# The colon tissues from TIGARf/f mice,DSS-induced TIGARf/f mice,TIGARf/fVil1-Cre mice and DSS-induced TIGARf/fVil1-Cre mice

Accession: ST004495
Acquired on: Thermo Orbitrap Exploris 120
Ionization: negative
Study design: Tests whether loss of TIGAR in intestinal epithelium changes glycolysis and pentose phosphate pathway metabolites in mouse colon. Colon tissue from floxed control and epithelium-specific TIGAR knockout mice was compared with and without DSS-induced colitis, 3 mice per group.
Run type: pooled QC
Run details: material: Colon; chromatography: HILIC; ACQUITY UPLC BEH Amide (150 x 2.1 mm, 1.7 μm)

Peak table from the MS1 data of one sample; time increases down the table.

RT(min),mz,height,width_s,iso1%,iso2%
9.92,85.004,4.9e5,4,-,-
9.92,101.024,1.4e5,16,-,-
9.94,93.021,1.6e5,1,-,-
9.94,143.991,4.6e5,9,-,-
9.97,143.991,4.4e5,3,-,-
9.97,85.004,4.3e5,2,-,-
9.97,93.021,1.7e5,11,-,-
9.99,94.981,1.7e5,7,-,-
10.02,96.970,3.7e5,2,-,-
10.02,85.004,5.2e5,3,-,-
10.03,116.929,3.4e5,5,-,-
10.04,83.025,1.5e5,5,-,-
10.04,89.024,2.9e5,10,-,-
10.06,96.970,3.8e5,1,-,-
10.06,94.981,1.7e5,5,-,-
10.07,83.025,1.5e5,6,-,-
10.10,96.970,3.7e5,2,-,-
10.11,116.929,3.6e5,3,-,-
10.12,94.981,1.7e5,2,-,-
10.13,143.991,4.5e5,3,-,-
10.14,96.970,3.8e5,3,-,-
10.16,85.004,5.4e5,8,-,-
10.17,94.981,1.7e5,3,-,-
10.18,143.991,4.5e5,2,-,-
10.18,116.929,3.3e5,2,-,-
10.20,93.021,1.6e5,5,-,-
10.21,94.981,1.7e5,3,-,-
10.22,143.991,4.5e5,4,-,-
10.24,93.021,1.8e5,14,-,-
10.24,83.025,1.7e5,8,-,-
10.24,116.929,3.3e5,3,-,-
10.25,85.004,4.5e5,3,-,-
10.25,96.970,4.0e5,5,-,-
10.25,94.981,1.8e5,3,-,-
10.29,116.929,3.2e5,2,-,-
10.29,143.991,4.4e5,2,-,-
10.30,85.004,5.0e5,3,-,-
10.31,143.991,4.5e5,2,-,-
10.31,116.929,3.5e5,6,-,-
10.31,78.959,3.1e5,18,-,-
10.32,85.004,4.6e5,3,-,-
10.32,89.024,2.8e5,21,-,-
10.34,83.025,1.5e5,5,-,-
10.37,94.981,1.8e5,5,-,-
10.37,83.025,1.7e5,3,-,-
10.38,85.004,5.1e5,3,-,-
10.40,85.004,4.3e5,2,-,-
10.40,116.929,3.3e5,1,-,-
10.40,143.991,4.4e5,4,-,-
10.40,94.981,1.6e5,2,-,-
10.42,96.970,4.1e5,9,-,-
10.43,94.981,1.7e5,3,-,-
10.43,85.004,5.6e5,5,-,-
10.46,116.929,3.3e5,7,-,-
10.48,83.025,1.7e5,3,-,-
10.52,85.004,4.7e5,10,-,-
10.53,116.929,3.4e5,1,-,-
10.53,143.991,4.4e5,8,-,-
10.55,94.981,1.8e5,8,-,-
10.56,116.929,3.5e5,2,-,-
10.56,83.025,1.5e5,5,-,-
10.56,89.024,2.8e5,7,-,-
10.58,116.929,3.4e5,2,-,-
10.58,93.021,1.7e5,11,-,-
10.58,96.970,3.8e5,3,-,-
10.60,143.991,4.5e5,3,-,-
10.65,143.991,4.3e5,2,-,-
10.65,83.025,1.6e5,9,-,-
10.66,96.970,4.0e5,3,-,-
10.69,116.929,3.3e5,1,-,-
10.69,94.981,1.8e5,6,-,-
10.71,116.929,3.3e5,2,-,-
10.71,89.024,2.7e5,9,-,-
10.72,93.021,1.6e5,3,-,-
10.72,94.981,2.0e5,2,-,-
10.73,116.929,3.5e5,3,-,-
10.74,96.970,4.0e5,5,-,-
10.76,85.004,4.9e5,6,-,-
10.76,143.991,4.3e5,4,-,-
10.78,85.004,4.0e5,2,-,-
10.80,116.929,3.4e5,3,-,-
10.80,93.021,1.7e5,8,-,-
10.83,89.024,2.8e5,5,-,-
10.84,116.929,3.3e5,3,-,-
10.85,96.970,4.2e5,5,-,-
10.85,94.981,1.9e5,3,-,-
10.85,143.991,4.2e5,4,-,-
10.86,83.025,1.7e5,10,-,-
10.87,101.024,1.4e5,6,-,-
10.90,116.929,3.2e5,3,-,-
10.90,93.021,1.5e5,2,-,-
10.92,94.981,2.0e5,4,-,-
10.93,143.991,4.2e5,9,-,-
10.94,89.024,2.8e5,5,-,-
10.96,93.021,1.6e5,5,-,-
10.96,101.024,1.4e5,23,-,-
10.99,116.929,3.1e5,4,-,-
11.01,78.959,2.9e5,9,-,-
11.01,94.981,2.0e5,7,-,-
11.01,116.929,3.1e5,2,-,-
11.01,89.024,2.9e5,3,-,-
11.04,116.929,3.4e5,2,-,-
11.05,78.959,2.8e5,1,-,-
11.06,83.025,1.6e5,4,-,-
11.07,89.024,2.8e5,3,-,-
11.08,78.959,2.9e5,7,-,-
11.08,143.991,4.1e5,5,-,-
11.08,93.021,1.7e5,7,-,-
11.09,83.025,1.7e5,13,-,-
11.12,89.024,2.9e5,8,-,-
11.15,94.981,2.1e5,6,-,-
11.17,116.929,3.6e5,7,-,-
11.17,112.986,3.7e5,4,-,-
11.19,78.959,2.9e5,5,-,-
11.21,94.981,2.1e5,3,-,-
11.23,96.970,4.3e5,8,-,-
11.23,85.004,6.1e5,32,-,-
11.23,89.024,3.0e5,4,-,-
11.25,112.986,3.9e5,3,-,-
11.26,78.959,2.9e5,1,-,-
11.27,143.991,4.2e5,15,-,-
11.28,89.024,2.9e5,1,-,-
11.29,78.959,2.9e5,8,-,-
11.29,83.025,1.7e5,1,-,-
11.31,94.981,2.1e5,5,-,-
11.32,93.021,1.6e5,7,-,-
11.32,89.024,3.1e5,2,-,-
11.34,116.929,3.6e5,9,-,-
11.34,112.986,4.1e5,5,-,-
11.34,83.025,1.6e5,18,-,-
11.35,85.004,3.5e5,1,-,-
11.36,93.021,1.6e5,2,-,-
11.37,96.970,3.5e5,9,-,-
11.39,85.004,4.3e5,29,-,-
11.40,313.931,1.8e5,110,-,-
11.41,78.959,2.0e5,3,-,-
11.42,89.024,2.7e5,3,-,-
11.43,166.984,3.7e5,90,-,-
11.43,112.986,4.3e5,5,-,-
11.43,143.991,3.8e5,1,-,-
11.44,94.981,2.5e5,7,-,-
11.46,143.991,3.8e5,2,-,-
11.46,94.981,2.3e5,1,-,-
11.46,305.023,1.7e5,174,-,-
11.47,116.929,4.5e5,11,-,-
11.47,272.883,1.4e5,31,-,-
11.49,93.021,1.6e5,11,-,-
11.49,94.981,2.5e5,2,-,-
11.50,143.991,4.0e5,3,-,-
11.51,94.981,2.4e5,1,-,-
11.52,112.986,3.9e5,3,-,-
11.53,112.986,4.5e5,10,3,-
11.53,94.981,2.5e5,4,-,-
11.54,223.020,1.5e5,179,-,-
11.55,143.991,4.1e5,3,3,-
11.55,119.947,1.4e5,5,-,-
11.56,116.929,3.9e5,3,-,-
11.56,417.322,1.6e5,3,31,-
11.58,93.021,1.6e5,2,-,-
11.58,143.991,4.5e5,5,-,-
11.60,116.929,3.6e5,3,-,-
11.60,116.973,1.7e5,35,-,-
11.63,83.025,1.4e5,3,-,-
11.64,93.021,1.7e5,12,-,-
11.64,94.981,2.3e5,2,-,-
11.65,119.947,1.6e5,4,-,-
11.65,116.929,3.5e5,6,-,-
11.66,116.972,1.5e5,1,-,-
11.67,101.061,1.4e5,25,-,-
11.69,119.947,1.7e5,4,-,-
11.71,116.973,1.5e5,5,-,-
11.71,94.981,2.4e5,3,-,-
11.73,94.981,2.2e5,1,-,-
11.75,73.029,1.5e5,9,-,-
11.77,116.929,3.3e5,4,-,-
11.77,116.972,1.4e5,1,-,-
11.78,94.981,2.6e5,3,-,-
11.81,93.021,1.6e5,1,-,-
11.82,328.984,1.5e5,33,-,-
11.85,246.981,1.9e5,30,-,-
11.85,116.973,1.4e5,11,-,-
11.88,93.021,1.6e5,5,-,-
11.90,613.462,4.5e5,4,46,11
11.90,116.929,3.6e5,5,-,-
11.92,73.029,1.6e5,4,-,-
11.98,101.061,1.9e5,18,-,-
11.99,116.929,3.9e5,6,-,-
12.01,116.929,3.9e5,2,-,-
12.01,73.030,1.6e5,4,-,-
12.06,655.552,1.6e5,4,46,-
12.07,119.947,2.4e5,22,-,-
12.09,76.970,1.5e5,13,-,-
12.15,76.970,1.8e5,3,-,-
12.15,243.899,1.8e5,30,-,-
12.20,116.929,5.2e5,11,-,-
12.21,384.971,1.2e6,93,-,-
12.21,73.029,2.1e5,3,-,-
12.23,76.970,1.9e5,9,-,-
12.26,135.020,1.8e5,36,-,-
12.28,73.029,2.3e5,4,-,-
12.30,242.985,2.1e5,87,-,-
12.31,85.004,7.6e5,19,-,-
12.32,116.929,5.9e5,8,-,-
12.32,93.021,2.0e5,25,-,-
12.33,73.029,2.9e5,1,-,-
12.34,212.075,3.1e5,69,-,-
12.36,93.021,1.9e5,3,-,-
12.37,120.032,2.9e5,2,-,-
12.37,168.989,9.1e5,92,-,-
12.38,120.032,3.0e5,1,-,-
12.39,161.914,1.7e5,21,-,-
12.40,76.970,2.7e5,6,-,-
12.41,120.032,3.3e5,2,-,-
12.42,374.879,1.8e5,25,-,-
12.42,119.017,7.5e5,60,-,-
12.44,119.947,3.1e5,22,-,-
12.48,231.944,8.3e5,26,-,-
12.48,73.030,3.8e5,8,-,-
12.48,672.805,1.7e5,15,-,-
12.49,294.888,2.5e5,25,-,-
12.49,174.954,1.8e5,34,-,-
12.50,401.898,5.4e5,20,-,-
12.50,486.876,3.9e5,16,-,-
12.50,656.832,1.4e5,15,-,-
12.50,85.004,1.1e6,4,-,-
12.50,316.921,3.0e5,22,-,-
12.50,571.854,2.8e5,17,-,-
12.51,196.994,1.1e6,47,-,-
12.51,76.970,7.4e5,15,-,-
12.51,166.984,2.1e5,33,-,-
12.51,434.861,1.9e5,28,-,-
12.51,156.944,1.4e5,33,-,-
12.52,101.061,3.2e5,39,-,-
12.52,182.964,2.0e5,33,-,-
12.52,416.887,1.7e5,31,20,-
12.52,257.960,4.3e5,29,12,9
12.52,314.873,2.5e5,48,-,-
12.52,398.931,2.4e5,47,-,-
12.53,233.924,6.1e5,43,-,-
12.53,234.921,4.6e5,43,-,-
12.53,310.902,3.5e5,34,-,-
12.53,293.891,3.3e5,34,-,-
12.53,502.850,3.1e5,17,-,-
12.53,587.828,2.7e5,17,-,-
12.53,356.920,1.6e5,39,-,-
12.53,254.907,4.9e5,52,-,-
12.53,299.008,4.3e5,32,-,-
12.53,155.947,2.2e5,27,-,-
12.54,392.850,2.1e5,29,-,-
12.54,173.957,1.8e5,45,-,-
12.54,332.884,1.7e5,48,-,-
12.54,334.938,6.4e5,31,-,-
12.54,417.872,2.5e5,18,-,-
12.55,274.972,2.1e5,29,-,-
12.55,201.020,1.7e5,46,-,-
12.55,221.031,4.1e5,39,-,-
12.55,280.997,1.4e5,23,-,-
12.56,338.964,5.4e5,49,-,-
12.56,258.958,3.4e5,36,-,-
12.56,363.000,1.3e5,46,-,-
12.56,278.943,2.0e5,46,-,-
12.58,85.029,1.6e5,48,-,-
12.60,176.984,1.7e5,48,-,-
12.61,178.984,3.5e5,43,-,-
12.61,73.030,5.6e5,9,-,-
12.64,327.180,1.4e5,43,-,-
12.65,73.029,6.2e5,1,-,-
12.66,119.947,2.4e5,12,-,-
12.68,155.002,1.9e5,53,-,-
12.69,73.029,6.6e5,2,-,-
12.70,143.108,1.1e6,20,-,-
12.71,73.029,7.4e5,1,-,-
12.72,76.970,5.5e5,14,-,-
12.72,199.170,3.2e5,46,-,-
12.77,241.145,1.7e5,64,-,-
12.79,115.076,1.8e5,43,-,-
12.80,257.139,2.1e5,47,-,-
12.80,171.139,1.9e5,45,-,-
12.80,241.217,1.8e5,46,-,-
12.80,399.217,1.8e5,46,27,-
12.80,224.056,1.5e5,76,-,-
12.81,101.061,3.6e5,7,-,-
12.81,407.328,3.1e5,45,-,-
12.81,337.311,2.2e5,47,-,-
12.81,381.231,1.8e5,45,-,-
12.82,249.150,9.0e5,152,-,-
12.82,435.359,4.2e5,46,-,-
12.83,293.176,8.1e5,152,22,-
12.83,276.030,2.6e5,67,-,-
12.83,337.206,2.3e5,50,-,-
12.84,269.140,2.3e5,46,-,-
12.85,379.296,2.4e5,46,-,-
12.85,269.249,1.5e5,45,-,-
12.86,101.061,3.7e5,5,-,-
12.86,117.929,4.4e5,31,-,-
12.86,171.103,2.1e5,42,-,-
12.87,278.997,1.4e5,49,-,-
12.88,312.172,2.8e5,151,-,-
12.90,236.105,2.0e5,43,-,-
12.90,129.056,2.0e5,151,-,-
12.91,143.108,1.2e6,27,-,-
12.91,83.025,1.7e5,133,-,-
12.93,195.139,1.6e5,59,-,-
12.93,253.145,6.6e5,44,-,-
12.93,78.919,2.5e5,42,-,-
12.93,290.140,1.5e5,50,-,-
12.94,101.061,3.3e5,5,-,-
12.95,157.123,4.5e5,45,-,-
13.00,277.145,3.6e5,152,-,-
13.00,120.032,3.6e5,54,-,-
13.00,450.333,1.7e5,34,-,-
13.01,76.970,4.3e5,8,-,-
13.01,353.200,2.2e5,44,-,-
13.03,478.365,2.9e5,101,-,-
13.04,227.202,4.2e5,47,-,-
13.05,284.268,3.5e5,51,-,-
13.05,242.176,2.2e5,36,-,-
13.06,206.163,2.4e5,58,-,-
13.07,101.061,3.8e5,26,-,-
13.10,166.062,1.8e5,87,-,-
13.10,177.092,1.3e5,41,-,-
13.14,76.970,3.6e5,9,-,-
13.14,155.033,1.9e5,20,-,-
13.16,239.128,1.7e5,64,-,-
13.21,115.040,1.5e5,2,-,-
13.22,186.114,2.6e5,1,-,-
13.22,438.923,1.4e5,54,-,-
13.22,456.843,1.7e5,50,-,-
13.23,314.928,8.0e5,60,-,-
13.23,336.910,8.0e5,46,17,-
13.23,358.946,5.2e5,51,19,58
13.23,374.894,4.3e5,54,-,-
13.23,124.002,4.1e5,16,-,-
13.23,396.876,2.8e5,42,24,18
13.23,254.961,2.5e5,77,-,-
13.23,414.886,1.7e5,13,24,-
13.23,442.949,1.5e5,41,-,-
13.23,496.836,1.4e5,9,-,-
13.23,112.986,3.8e5,2,-,-
13.23,358.891,2.6e5,16,18,-
13.23,396.930,1.6e5,22,-,-
13.23,436.870,1.5e5,8,-,-
13.23,440.949,2.7e5,50,-,-
13.23,418.913,2.7e5,20,-,-
13.24,117.929,5.4e5,16,-,-
13.25,276.943,3.6e5,57,-,-
13.27,117.929,5.5e5,9,-,-
13.27,374.918,1.5e5,48,-,-
13.27,440.895,1.4e5,21,-,-
13.30,73.029,5.2e5,2,-,-
13.31,198.904,2.8e5,12,-,-
13.35,244.897,3.7e5,14,-,-
13.39,73.030,4.4e5,3,-,-
13.42,117.929,5.0e5,4,-,-
13.43,119.017,5.8e5,4,-,-
13.45,119.947,2.8e5,6,-,-
13.48,117.929,4.8e5,2,-,-
13.50,119.017,5.6e5,23,-,-
13.50,119.947,3.0e5,3,-,-
13.51,117.929,4.9e5,1,-,-
13.56,119.947,3.1e5,2,-,-
13.58,119.947,3.5e5,3,-,-
13.61,117.929,5.1e5,4,-,-
13.61,120.032,3.3e5,26,-,-
13.63,119.947,3.4e5,1,-,-
13.66,119.947,3.8e5,2,-,-
13.73,117.929,5.3e5,5,-,-
13.76,117.929,5.5e5,2,-,-
13.78,117.929,5.4e5,3,-,-
13.83,119.947,3.9e5,13,-,-
13.87,119.017,5.3e5,2,-,-
13.88,117.929,5.3e5,4,-,-
13.90,117.929,5.4e5,2,-,-
13.92,119.947,4.1e5,20,-,-
13.92,120.032,3.7e5,15,-,-
13.95,114.934,2.6e5,86,-,-
13.99,117.929,5.8e5,4,-,-
13.99,114.934,2.5e5,5,-,-
14.06,119.017,4.9e5,1,-,-
14.21,120.032,3.4e5,24,-,-
14.23,119.017,5.1e5,13,-,-
14.25,119.947,4.0e5,4,-,-
14.26,117.929,5.9e5,24,-,-
14.30,78.919,2.3e5,76,-,-
14.43,114.934,2.8e5,26,-,-
14.45,120.032,3.5e5,9,-,-
14.51,119.017,4.5e5,4,-,-
14.55,114.934,2.9e5,24,-,-
14.58,119.017,4.8e5,3,-,-
14.59,117.929,5.7e5,4,-,-
14.62,119.947,4.2e5,23,-,-
14.66,119.017,4.4e5,4,8,-
14.67,117.929,5.6e5,2,-,-
14.70,119.017,4.7e5,4,8,-
14.70,116.973,3.3e5,91,-,-
14.75,119.947,4.0e5,12,-,-
14.80,119.017,4.7e5,7,-,-
14.82,117.929,6.3e5,10,-,-
14.88,119.017,4.6e5,4,-,-
14.90,117.929,5.7e5,6,-,-
14.96,119.947,4.1e5,7,-,-
